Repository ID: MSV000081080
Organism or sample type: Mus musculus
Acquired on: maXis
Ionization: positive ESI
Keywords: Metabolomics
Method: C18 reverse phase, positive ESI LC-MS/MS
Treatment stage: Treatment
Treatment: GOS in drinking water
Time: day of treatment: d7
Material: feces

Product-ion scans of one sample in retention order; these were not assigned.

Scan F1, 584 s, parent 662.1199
abundant: 117.0890 133.0855 175.1306 371.2389 389.2496 435.2523 447.2886 505.3308 563.3699 621.4115

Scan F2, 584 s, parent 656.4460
abundant: 117.0897 133.0831 175.1308 319.1719 377.2114 389.2476 403.2438 447.2896 461.2825 505.3299

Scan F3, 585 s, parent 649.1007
abundant: 649.0948
low abundance: 108.0857 115.0731 117.0896 255.1527 389.2465 447.2876 449.2665 505.3289 563.3662

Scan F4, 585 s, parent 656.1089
abundant: 133.0843 377.2109 389.2469 403.2437 432.2641 438.2818 447.2887 461.2864 490.3052 505.3331

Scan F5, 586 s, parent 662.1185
abundant: 175.1316 186.1199 380.2425 389.2466 432.2656 447.2876 490.3054 505.3303 563.3729 621.4122

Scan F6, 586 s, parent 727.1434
abundant: 727.1418
low abundance: 87.0427 99.0773 115.0750 117.0893 133.0837 157.1218 175.1305 393.2018 410.2455

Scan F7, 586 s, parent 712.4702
abundant: 712.4674
low abundance: 99.0790 115.0745 117.0891 133.0832 175.1325 233.1712 424.2683 433.2721 463.2763

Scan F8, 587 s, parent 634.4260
abundant: 634.4181
low abundance: 108.0836 117.0897 175.1319 389.2453 446.2808 447.2881 505.3297 563.3702 621.4064

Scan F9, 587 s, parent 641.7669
abundant: 117.0894 157.1189 175.1316 389.2480 391.2245 439.2692 447.2881 449.2658 505.3268 623.3881

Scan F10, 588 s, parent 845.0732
abundant: 845.0741
low abundance: 175.1315 233.1721 389.2466 447.2866 505.3273 563.3694 621.4113 790.5107 843.5637

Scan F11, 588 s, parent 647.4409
abundant: 108.0830 115.0738 117.0902 175.1303 389.2444 447.2859 468.2951 505.3283 621.4107 644.0798

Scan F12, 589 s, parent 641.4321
abundant: 117.0894 389.2449 410.2565 410.7489 439.2725 447.2866 468.2946 526.3340 563.3698 621.4138

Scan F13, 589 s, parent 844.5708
abundant: 844.5717
low abundance: 186.1232 389.2430 447.2873 505.3294 563.3688 621.4084 679.4554 790.1790 790.5101

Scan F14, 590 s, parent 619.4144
abundant: 477.9843 539.9997 558.0117 619.4069
less abundant: 331.9502 393.9648 413.9716 415.9672 455.9816 475.9869

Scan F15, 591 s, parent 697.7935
abundant: 697.7911
low abundance: 115.0742 117.0898 157.1215 175.1313 389.2459 433.2706 447.2870 607.3946 621.4089

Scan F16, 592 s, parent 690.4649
abundant: 117.0888 133.0852 175.1314 305.1512 363.1974 396.2344 425.2563 447.2892 563.3676 621.4088

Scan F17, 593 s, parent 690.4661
abundant: 117.0900 175.1318 363.1954 389.2471 425.2575 447.2889 454.2818 479.2767 483.2977 512.3168

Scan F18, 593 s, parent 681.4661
abundant: 117.0890 175.1336 233.1717 389.2472 403.2408 447.2889 505.3306 621.4172 667.4223 679.4458

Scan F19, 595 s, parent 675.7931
abundant: 117.0906 313.1970 374.2253 380.2422 389.2470 432.2654 447.2896 461.2879 490.3070 667.4173

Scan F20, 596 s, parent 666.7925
abundant: 117.0896 331.2077 381.2318 389.2474 410.2536 439.2716 447.2876 505.3296 563.3714 621.4152

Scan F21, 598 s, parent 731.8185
abundant: 731.8173
low abundance: 87.0421 117.0903 133.0848 177.1111 233.1723 313.1981 468.2897 519.3289 725.4589

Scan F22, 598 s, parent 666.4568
abundant: 108.0843 117.0903 175.1326 352.2150 371.2401 389.2493 409.2651 447.2913 505.3306 663.4314

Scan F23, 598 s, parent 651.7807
abundant: 115.0740 117.0891 175.1316 389.2481 405.2422 446.2811 447.2880 463.2847 505.3335 563.3704

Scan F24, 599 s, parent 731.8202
abundant: 731.8174
low abundance: 87.0438 115.0742 117.0907 133.0842 175.1330 233.1736 349.1819 389.2481 505.3294

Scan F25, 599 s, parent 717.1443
abundant: 717.1421
low abundance: 87.0432 115.0740 117.0904 175.1320 233.1736 389.2474 419.2587 447.2879 679.4604

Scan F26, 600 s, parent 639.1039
abundant: 108.0847 117.0915 175.1321 233.1718 389.2481 405.2442 447.2886 505.3326 563.3713 621.4116

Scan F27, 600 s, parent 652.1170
abundant: 108.0850 115.0749 233.1716 389.2475 417.2618 446.2812 447.2861 475.8038 505.3281 563.3711

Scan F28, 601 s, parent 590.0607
abundant: 590.0602
low abundance: 117.0922 175.1337 313.1996 380.2435 389.2499 409.7643 447.2888 505.3308 563.3698

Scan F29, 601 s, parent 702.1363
abundant: 702.1316
low abundance: 108.0865 115.0744 117.0899 157.1222 175.1330 233.1741 389.2489 419.2558 447.2927

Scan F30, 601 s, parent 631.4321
abundant: 117.0905 175.1328 233.1716 313.1979 389.2486 395.2463 419.2596 424.2691 477.3009 505.3294
